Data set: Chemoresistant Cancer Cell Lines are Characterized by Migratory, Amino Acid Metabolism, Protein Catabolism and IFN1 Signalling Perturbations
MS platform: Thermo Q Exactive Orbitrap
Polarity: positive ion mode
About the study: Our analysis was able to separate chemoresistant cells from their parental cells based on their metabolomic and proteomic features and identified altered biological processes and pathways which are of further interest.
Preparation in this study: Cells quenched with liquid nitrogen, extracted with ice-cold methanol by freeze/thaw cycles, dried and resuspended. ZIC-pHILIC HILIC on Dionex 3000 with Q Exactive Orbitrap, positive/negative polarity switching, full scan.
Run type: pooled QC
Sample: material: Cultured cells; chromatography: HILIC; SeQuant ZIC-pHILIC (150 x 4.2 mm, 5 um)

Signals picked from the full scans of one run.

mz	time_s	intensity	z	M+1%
378.7857	1098	1.7e6	-	-
238.8757	1098	1.1e6	-	-
260.8576	1098	9.4e5	-	-
276.8315	1099	5.1e6	-	-
338.8319	1099	3.7e6	-	-
316.7854	1099	1.4e6	-	-
617.9474	1099	9.1e5	-	-
137.0532	1099	2.8e6	-	-
538.7453	1099	2.0e6	-	-
144.9620	1099	1.7e6	-	-
478.7427	1099	1.1e6	-	-
360.8137	1099	1.0e6	-	-
738.6557	1099	9.6e5	-	-
278.8296	1100	1.6e6	-	-
138.9195	1101	2.9e6	-	-
638.7007	1101	2.0e6	-	-
682.6220	1101	9.3e5	-	-
144.9703	1102	2.2e6	-	-
415.7766	1102	1.9e6	-	-
838.6109	1102	1.1e6	-	-
431.9345	1104	1.1e6	-	-
139.0769	1104	1.0e6	-	-
137.0900	1106	2.2e6	-	-
261.0232	1106	1.2e6	-	-
370.7535	1106	1.2e6	-	-
360.2383	1106	1.2e6	-	-
493.3007	1106	8.4e5	-	-
717.4669	1107	3.0e6	-	-
137.0498	1107	2.2e6	-	-
144.9591	1107	1.6e6	-	-
145.0021	1107	1.6e6	-	-
147.0013	1107	8.3e5	-	-
100.1120	1110	9.3e5	-	-
144.9631	1111	1.7e6	-	-
144.9977	1112	1.2e6	-	-
137.0623	1113	2.2e6	-	-
718.4699	1115	1.3e6	-	-
841.6160	1116	1.1e6	-	-
137.1141	1116	9.7e5	-	-
147.9776	1118	1.2e6	-	-
137.0303	1118	1.0e6	-	-
706.2251	1118	8.6e5	-	-
236.9170	1119	3.5e6	-	-
455.3494	1119	2.0e6	-	-
137.0920	1119	1.5e6	-	-
145.0053	1119	1.3e6	-	-
281.8205	1119	1.1e6	-	-
212.8972	1120	1.2e6	-	-
137.0512	1123	1.3e6	-	-
617.8222	1123	1.0e6	-	-
841.6973	1124	1.2e6	-	-
306.9018	1125	1.0e6	-	-
146.9926	1125	1.0e6	-	-
268.9459	1126	2.0e6	-	-
283.8186	1126	1.2e6	-	-
918.4019	1126	1.2e6	-	-
325.8487	1127	1.3e6	-	-
841.9490	1127	1.1e6	-	-
350.7544	1128	9.2e5	-	-
174.8865	1129	5.5e6	-	-
212.8423	1129	5.0e6	-	-
268.8084	1129	2.2e6	-	-
137.0565	1129	1.3e6	-	-
214.8401	1129	1.1e6	-	-
176.8835	1129	1.1e6	-	-
618.3236	1129	9.2e5	-	-
238.9145	1129	8.5e5	-	-
192.8876	1130	4.1e6	-	-
210.0609	1130	2.5e6	-	-
777.1068	1130	1.3e6	-	-
310.8095	1130	9.6e5	-	-
681.5163	1130	1.3e6	-	-
243.9806	1130	8.0e5	-	-
328.8418	1131	1.3e6	-	-
424.1020	1132	9.7e5	-	-
137.0866	1133	1.5e6	-	-
144.9917	1134	2.2e6	-	-
146.9898	1134	9.2e5	-	-
306.0932	1137	1.2e6	-	-
227.6771	1138	8.7e5	-	-
137.0567	1141	1.1e6	-	-
841.7008	1142	8.7e5	-	-
144.9727	1143	2.2e6	-	-
144.9594	1143	1.3e6	-	-
194.8858	1144	3.5e6	-	-
210.8988	1144	1.0e6	-	-
618.0732	1145	1.1e6	-	-
144.9353	1145	8.9e5	-	-
145.9793	1146	2.5e6	-	-
146.9683	1146	9.4e5	-	-
145.0287	1151	8.8e5	-	-
680.5140	1155	4.4e6	-	-
137.0897	1155	1.5e6	-	-
331.2537	1155	1.2e6	-	-
137.0493	1155	9.1e5	-	-
228.1790	1157	5.5e6	-	-
205.1547	1157	4.6e6	-	-
453.8450	1157	2.0e6	-	-
137.0527	1157	1.3e6	-	-
137.0925	1157	8.3e5	-	-
146.9595	1157	8.1e5	-	-
265.1117	1159	4.3e6	-	-
144.9941	1159	2.3e6	-	-
276.7277	1162	1.6e6	-	-
144.9667	1162	1.4e6	-	-
137.0567	1162	1.0e6	-	-
145.0010	1163	1.5e6	-	-
841.8671	1164	1.1e6	-	-
121.9663	1165	4.8e6	-	-
696.5371	1165	1.8e6	-	-
341.7639	1166	1.7e6	-	-
659.9778	1166	1.5e6	-	-
714.7270	1166	1.4e6	-	-
618.0734	1166	1.2e6	-	-
714.8915	1167	1.1e6	-	-
260.1968	1167	1.0e6	-	-
766.6980	1167	9.2e5	-	-
144.9370	1167	8.9e5	-	-
660.1343	1168	9.2e5	-	-
659.9019	1169	1.1e6	-	-
659.5932	1169	8.1e5	-	-
714.6411	1171	1.8e6	-	-
706.2254	1171	1.1e6	-	-
145.0015	1172	1.6e6	-	-
714.7251	1173	2.1e6	-	-
659.8244	1173	1.3e6	-	-
397.1648	1174	1.4e6	-	-
659.7480	1174	1.4e6	-	-
659.9793	1174	1.3e6	-	-
777.3395	1174	1.0e6	-	-
714.5589	1176	2.1e6	2	67
351.2502	1176	1.7e6	-	-
599.4014	1177	1.4e6	-	-
617.6972	1177	9.6e5	-	-
612.6224	1177	9.5e5	-	-
714.4744	1178	1.4e6	-	-
841.6976	1178	1.1e6	-	-
618.9961	1178	1.0e6	-	-
779.4267	1179	1.2e6	-	-
712.0782	1179	1.2e6	-	-
598.0682	1180	3.5e6	1	20
659.6699	1180	1.6e6	-	-
779.6082	1180	1.4e6	-	-
145.0046	1180	1.3e6	-	-
714.6417	1182	2.1e6	-	-
777.0287	1182	8.0e5	-	-
714.8085	1183	1.8e6	-	-
659.9021	1184	1.1e6	-	-
841.9512	1184	1.1e6	-	-
714.9751	1184	1.1e6	-	-
779.6984	1186	9.5e5	-	-
618.3236	1187	8.9e5	-	-
777.2623	1189	8.6e5	-	-
144.9667	1189	8.3e5	-	-
250.0380	1190	8.1e5	-	-
712.0064	1192	9.0e5	-	-
777.3373	1192	8.7e5	-	-
777.1835	1194	1.6e6	-	-
612.6933	1194	1.0e6	-	-
711.9329	1194	8.6e5	-	-
841.7819	1195	1.8e6	-	-
712.1496	1195	9.5e5	-	-
621.8190	1195	9.0e5	-	-
777.1085	1197	8.7e5	-	-
712.0782	1197	8.1e5	-	-
841.6158	1198	1.6e6	-	-
144.9276	1199	1.5e6	-	-
144.9630	1199	1.5e6	-	-
714.6423	1199	1.3e6	-	-
351.7517	1199	9.7e5	-	-
706.2241	1201	1.0e6	-	-
714.8916	1201	9.6e5	-	-
349.2646	1203	1.2e6	-	-
701.4926	1203	8.7e5	1	56
224.1281	1204	2.5e6	-	-
712.0786	1204	1.2e6	-	-
123.0553	1204	1.1e6	-	-
621.4434	1205	2.9e6	-	-
710.3632	1205	1.5e6	-	-
827.9197	1205	1.1e6	-	-
387.2486	1205	9.7e5	1	37
106.0864	1206	1.2e6	-	-
145.0009	1206	1.1e6	-	-
841.8651	1206	1.0e6	-	-
766.6989	1206	9.3e5	-	-
706.0808	1208	9.8e5	-	-
309.1655	1209	4.6e6	1	16
712.2221	1209	8.0e5	-	-
555.1466	1210	3.3e6	-	-
185.1284	1210	1.7e6	-	-
571.1207	1210	1.0e6	-	-
104.0707	1210	1.0e6	-	-
621.8198	1210	9.7e5	-	-
712.0036	1210	9.6e5	-	-
709.9342	1211	3.6e6	-	-
710.2200	1211	2.2e6	-	-
475.3257	1211	1.8e6	-	-
617.9472	1211	1.5e6	-	-
706.3671	1211	8.9e5	-	-
171.1129	1212	2.2e6	-	-
276.0711	1212	1.8e6	-	-
130.0496	1212	1.5e6	-	-
194.0446	1212	1.4e6	-	-
617.6969	1212	1.3e6	-	-
286.0551	1212	1.2e6	-	-
621.9443	1212	1.1e6	-	-
842.0315	1212	9.9e5	-	-
120.0656	1212	9.5e5	-	-
553.2070	1212	9.5e5	2	63
533.1649	1212	8.7e5	-	-
304.0662	1213	5.3e6	1	15
660.1729	1213	3.7e6	1	37
339.1033	1213	3.1e6	1	18
369.2493	1213	2.4e6	1	28
374.2364	1213	2.3e6	-	-
621.3181	1213	2.2e6	-	-
621.1932	1213	2.1e6	-	-
986.1977	1213	1.7e6	1	45
618.1980	1213	1.7e6	-	-
243.1579	1213	1.3e6	2	33
828.0892	1213	1.3e6	2	72
828.2556	1213	1.2e6	3	75
258.0606	1213	1.1e6	-	-
629.1604	1213	1.0e6	-	-
618.0732	1214	1.5e6	-	-
357.2494	1214	1.3e6	-	-
714.5588	1214	9.0e5	-	-
212.0875	1215	1.9e6	-	-
621.0680	1215	8.0e5	-	-
214.0908	1216	4.7e6	1	10
194.1176	1216	1.6e6	-	-
710.0775	1217	3.0e6	-	-
709.7912	1217	2.8e6	-	-
617.8225	1217	1.1e6	-	-
366.0403	1218	8.8e5	-	-
621.5696	1221	1.7e6	-	-
621.6946	1221	1.2e6	-	-
710.5068	1221	1.1e6	-	-
841.6151	1224	9.3e5	-	-
709.6493	1227	1.3e6	-	-
711.9340	1229	1.1e6	-	-
139.0180	1231	9.6e5	-	-
828.4229	1232	1.4e6	-	-
706.2247	1232	9.4e5	-	-
144.9978	1233	9.6e5	-	-
144.9629	1233	9.4e5	-	-
141.1136	1234	1.6e6	-	-
144.9595	1234	8.5e5	-	-
128.9535	1236	1.1e6	-	-
204.1541	1238	4.4e6	-	-
205.1548	1240	2.3e6	1	9
104.1071	1241	1.0e6	-	-
712.0070	1242	9.0e5	-	-
618.3232	1243	8.2e5	-	-
621.6939	1244	1.1e6	-	-
145.0011	1247	9.7e5	-	-
144.9598	1248	9.7e5	-	-
147.1126	1253	9.1e5	-	-
828.2548	1255	9.6e5	-	-
162.9846	1257	2.0e6	-	-
123.9645	1258	2.4e6	-	-
164.9815	1258	1.2e6	-	-
144.9631	1259	1.0e6	-	-
145.0051	1261	8.9e5	-	-
252.1630	1264	2.3e6	2	31
191.1389	1265	9.6e5	-	-
117.0740	1266	1.9e6	1	12
155.0791	1268	2.2e6	1	10
177.0870	1268	1.4e6	-	-
344.1848	1269	1.7e6	1	14
146.1652	1269	1.2e6	-	-
145.0051	1269	8.9e5	-	-
144.9728	1275	9.9e5	-	-
144.9602	1275	9.9e5	-	-
145.0013	1277	1.1e6	-	-
617.9479	1289	8.7e5	-	-
142.9481	1293	8.0e5	-	-
189.1347	1304	2.5e6	-	-
709.9341	1308	1.0e6	-	-
191.1028	1310	4.7e6	-	-
129.1024	1310	2.5e6	1	14
315.2005	1310	1.1e6	-	-
191.0770	1310	8.9e5	-	-
358.2004	1311	5.0e6	1	19
155.1271	1312	3.1e6	-	-
147.0928	1313	1.9e6	-	-
148.1100	1313	1.8e6	-	-
147.1250	1313	1.6e6	-	-
212.0876	1314	1.1e6	-	-
710.2205	1380	1.1e6	-	-
175.1065	1381	2.5e6	-	-
175.0983	1384	1.9e6	-	-
175.0616	1384	9.9e5	-	-
621.4431	1384	8.0e5	-	-
175.0940	1385	1.8e6	-	-
158.0925	1387	3.0e6	-	-
175.1394	1387	2.0e6	-	-
175.0890	1387	2.0e6	-	-
175.1529	1387	1.3e6	-	-
349.2304	1388	3.5e6	1	19
197.1009	1388	2.2e6	-	-
130.0975	1388	2.1e6	-	-
178.0862	1388	8.0e5	-	-
617.8228	1388	8.8e5	-	-
386.2065	1389	5.3e6	-	-
116.0707	1389	1.8e6	-	-
709.9343	1391	1.1e6	-	-
387.2098	1393	9.3e5	-	-
710.0767	1394	1.1e6	-	-
621.4438	1394	1.0e6	-	-
175.0939	1395	8.4e5	-	-
175.1486	1396	1.9e6	-	-
175.0850	1396	1.1e6	-	-
175.0941	1409	8.7e5	-	-
189.1347	1417	3.9e6	-	-
212.0874	1480	1.9e6	-	-
212.0874	1544	1.9e6	-	-
185.1537	1549	9.4e5	-	-
121.9581	1560	2.7e6	-	-
125.9537	1560	1.1e6	-	-
123.9549	1566	1.6e6	-	-
220.1906	1593	1.3e6	-	-
234.0771	1613	1.9e6	-	-
104.0708	1619	9.5e5	-	-
300.8458	1620	1.4e6	-	-
156.0769	1620	1.2e6	-	-
312.2169	1620	1.1e6	1	19
298.8475	1620	1.0e6	-	-
161.0963	1620	8.8e5	-	-
415.7765	1621	4.3e6	-	-
210.8990	1621	2.8e6	1	5
504.7092	1621	1.9e6	1	11
234.9188	1621	1.8e6	-	-
189.8812	1621	1.7e6	-	-
209.9149	1621	1.7e6	-	-
211.9132	1621	1.4e6	-	-
269.9763	1621	1.2e6	-	-
328.8418	1621	1.1e6	-	-
283.8182	1621	9.9e5	-	-
325.8486	1621	9.8e5	-	-
243.1957	1621	8.2e5	-	-
411.7799	1622	3.4e6	1	8
187.8829	1622	2.1e6	-	-
171.1129	1623	2.8e6	1	9
221.8974	1623	2.8e6	-	-
219.8992	1623	2.7e6	-	-
192.8877	1623	1.9e6	-	-
194.1177	1623	1.4e6	-	-
257.2109	1623	1.2e6	-	-
313.9833	1624	2.5e6	-	-
176.9616	1624	2.2e6	-	-
310.8300	1624	1.3e6	-	-
391.9601	1624	1.2e6	-	-
308.8319	1624	9.2e5	-	-
257.1518	1624	8.5e5	-	-
346.9820	1625	1.1e6	-	-
168.0693	1625	8.1e5	-	-
349.2647	1626	3.1e6	2	42
841.7003	1626	8.6e5	-	-
249.1848	1627	8.4e5	-	-
260.2219	1630	2.1e6	-	-
199.1694	1630	9.0e5	-	-
279.1590	1630	5.4e6	1	17
158.1540	1630	2.9e6	-	-
316.2846	1630	2.3e6	-	-
329.0052	1630	1.6e6	-	-
360.1807	1630	1.5e6	-	-
223.0965	1630	1.3e6	-	-
304.2481	1630	1.3e6	-	-
163.0754	1631	2.1e6	-	-
278.2117	1631	1.5e6	-	-
497.3379	1631	1.2e6	-	-
343.1536	1631	1.1e6	-	-
149.0234	1632	2.0e6	-	-
327.0080	1632	1.7e6	-	-
119.0396	1634	1.3e6	-	-
114.0914	1634	1.3e6	-	-
271.2266	1635	8.6e5	-	-
85.0639	1635	8.1e5	-	-
272.2331	1636	4.3e6	-	-
500.7130	1636	1.1e6	-	-
212.1646	1636	8.9e5	-	-
143.0397	1637	1.7e6	-	-
138.0913	1637	1.0e6	-	-
502.7112	1638	2.7e6	-	-
417.7749	1638	1.4e6	-	-
340.2042	1638	9.7e5	-	-
595.6397	1638	8.8e5	-	-
295.2379	1638	8.4e5	-	-
196.1696	1638	8.3e5	-	-
232.1907	1639	3.5e6	-	-
340.2166	1639	1.8e6	-	-
453.4479	1639	1.3e6	-	-
593.6419	1639	9.8e5	-	-
227.2125	1639	9.2e5	-	-
323.8501	1640	1.2e6	-	-
227.1319	1640	9.8e5	-	-
370.2330	1641	9.0e5	-	-
239.1277	1642	2.9e6	-	-
353.2065	1642	1.0e6	-	-
